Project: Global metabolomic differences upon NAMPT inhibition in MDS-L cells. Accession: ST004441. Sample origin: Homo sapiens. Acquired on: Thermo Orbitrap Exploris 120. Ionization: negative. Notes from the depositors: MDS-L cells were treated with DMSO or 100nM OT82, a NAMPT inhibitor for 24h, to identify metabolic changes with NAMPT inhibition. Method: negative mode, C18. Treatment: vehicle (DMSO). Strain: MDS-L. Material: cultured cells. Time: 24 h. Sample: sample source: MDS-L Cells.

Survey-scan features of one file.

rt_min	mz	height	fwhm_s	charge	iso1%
3.91	316.844	3.0e4	15	-	-
3.91	207.106	2.9e4	12	-	-
3.91	76.970	3.6e4	21	-	-
3.91	216.919	3.7e4	18	-	-
3.92	236.887	1.1e5	21	-	-
3.92	317.890	3.0e4	16	-	-
3.93	272.883	3.5e5	36	-	-
3.93	176.895	5.4e4	15	-	-
3.93	350.860	3.7e4	11	-	-
3.93	82.954	3.2e4	21	-	-
3.93	320.914	2.9e4	14	-	-
3.93	191.020	4.5e4	18	-	-
3.93	338.836	3.4e4	16	-	-
3.93	173.009	3.0e4	15	-	-
3.94	192.911	2.2e5	25	-	-
3.94	273.883	8.3e4	14	-	-
3.94	361.010	2.8e4	19	-	-
3.95	132.923	3.7e4	8	-	-
3.96	339.003	6.2e4	11	-	-
3.96	196.910	5.6e4	19	-	-
3.96	292.837	7.7e4	11	-	-
3.96	197.895	4.6e4	14	-	-
3.96	176.936	5.5e4	16	-	-
3.97	161.100	6.2e4	13	-	-
3.97	136.962	3.6e4	15	-	-
3.98	214.859	1.2e5	14	-	-
3.98	296.829	5.1e4	11	-	-
3.98	340.872	2.8e4	8	-	-
3.98	217.854	2.7e5	15	-	-
3.98	198.918	4.7e4	14	-	-
3.99	218.852	6.3e4	15	-	-
3.99	99.009	3.0e4	2	-	-
3.99	95.980	2.9e4	17	-	-
4.00	316.890	1.1e5	21	-	-
4.00	118.927	1.8e5	1	-	-
4.00	296.820	8.1e4	16	-	-
4.00	318.802	5.6e4	18	-	-
4.01	97.041	2.9e4	8	-	-
4.01	316.779	3.8e4	12	-	-
4.01	200.955	3.8e4	18	-	-
4.02	96.960	2.0e5	2	-	-
4.02	372.808	2.9e4	9	-	-
4.04	257.846	4.5e4	18	-	-
4.05	89.024	1.5e5	4	-	-
4.05	272.820	5.2e4	18	1	30
4.06	96.960	1.9e5	3	-	-
4.07	256.846	1.7e5	22	-	-
4.07	238.913	3.5e4	16	-	-
4.08	113.024	7.8e4	30	-	-
4.08	97.041	3.1e4	3	-	-
4.09	78.959	1.6e5	2	-	-
4.09	89.024	1.4e5	4	-	-
4.09	159.894	1.0e5	5	-	-
4.09	154.928	3.4e4	4	-	-
4.10	96.960	1.9e5	4	-	-
4.11	118.927	1.5e5	2	-	-
4.12	124.040	6.8e4	19	-	-
4.12	118.927	1.6e5	5	-	-
4.16	97.041	5.6e4	5	-	-
4.18	78.959	1.3e5	18	-	-
4.20	120.032	1.4e5	2	-	-
4.20	96.960	1.5e5	3	-	-
4.22	304.940	3.0e4	16	-	-
4.23	162.960	4.5e4	13	-	-
4.23	392.938	3.8e4	7	-	-
4.23	182.989	4.4e4	10	-	-
4.24	84.991	1.3e5	14	-	-
4.24	368.977	4.1e4	7	-	-
4.24	228.932	3.4e4	9	-	-
4.24	376.907	3.2e4	7	-	-
4.24	220.945	3.0e4	18	-	-
4.25	116.972	1.1e5	23	-	-
4.25	352.945	5.8e4	7	-	-
4.25	434.949	3.1e4	7	-	-
4.25	74.025	1.1e5	28	-	-
4.25	223.020	2.8e4	10	-	-
4.26	142.020	1.0e5	10	-	-
4.26	176.984	6.2e4	19	-	-
4.26	310.935	5.0e4	7	-	-
4.26	94.030	3.0e4	23	-	-
4.27	127.040	2.9e4	2	-	-
4.27	106.041	1.5e5	20	-	-
4.28	120.032	1.5e5	4	-	-
4.28	97.041	8.0e4	11	-	-
4.29	121.030	8.2e4	4	-	-
4.30	143.035	3.1e4	3	-	-
4.32	68.014	1.4e5	11	-	-
4.33	143.035	3.3e4	4	-	-
4.35	118.927	1.1e5	3	-	-
4.35	96.960	1.3e5	9	-	-
4.35	74.025	1.3e5	6	-	-
4.35	172.958	1.0e5	3	-	-
4.37	97.041	7.6e4	2	-	-
4.38	93.021	1.1e5	2	-	-
4.38	121.030	7.7e4	1	-	-
4.39	109.041	1.1e5	28	-	-
4.41	118.927	1.2e5	17	-	-
4.41	121.030	9.3e4	4	-	-
4.43	96.960	1.3e5	3	-	-
4.43	113.024	8.2e4	17	-	-
4.44	143.035	3.4e4	4	-	-
4.47	127.040	3.6e4	16	-	-
4.47	124.040	9.0e4	18	-	-
4.48	132.924	8.9e4	14	-	-
4.48	97.041	8.5e4	14	-	-
4.49	121.030	1.0e5	6	-	-
4.50	143.035	3.3e4	6	-	-
4.52	93.021	1.2e5	3	-	-
4.52	156.895	1.1e5	1	-	-
4.52	172.958	1.0e5	19	-	-
4.54	113.024	7.0e4	5	-	-
4.55	143.035	3.1e4	4	-	-
4.56	93.021	1.2e5	4	-	-
4.56	124.040	8.9e4	13	-	-
4.57	121.030	8.0e4	1	-	-
4.58	156.895	1.1e5	6	-	-
4.58	125.036	3.2e4	8	-	-
4.60	121.030	8.8e4	2	-	-
4.60	132.923	1.1e5	8	-	-
4.63	109.041	7.2e4	4	-	-
4.64	121.030	9.2e4	3	-	-
4.64	93.021	1.2e5	20	-	-
4.65	125.036	2.8e4	3	-	-
4.66	143.035	3.2e4	9	-	-
4.67	118.927	1.0e5	16	-	-
4.67	103.004	7.3e4	15	-	-
4.68	121.030	9.6e4	2	-	-
4.68	94.030	3.3e4	28	-	-
4.69	127.040	4.0e4	11	-	-
4.70	121.030	9.0e4	4	-	-
4.71	99.020	5.7e4	33	-	-
4.73	132.924	1.1e5	10	-	-
4.75	172.958	8.3e4	6	-	-
4.75	176.984	4.0e4	12	-	-
4.76	161.894	8.2e4	11	-	-
4.77	124.040	8.8e4	5	-	-
4.79	121.030	9.6e4	1	-	-
4.79	143.035	3.3e4	13	-	-
4.81	124.040	9.2e4	8	-	-
4.82	86.025	9.9e4	35	-	-
4.83	94.030	2.8e4	1	-	-
4.83	121.030	9.4e4	3	-	-
4.85	113.024	8.1e4	19	-	-
4.85	118.016	3.3e4	4	-	-
4.86	132.923	1.1e5	8	-	-
4.86	97.041	8.5e4	19	-	-
4.86	109.041	6.9e4	4	-	-
4.86	127.040	4.0e4	12	-	-
4.87	121.030	1.1e5	6	-	-
4.87	87.009	9.1e4	12	-	-
4.91	115.040	7.9e4	6	-	-
4.91	124.040	8.6e4	2	-	-
4.95	109.041	6.9e4	5	-	-
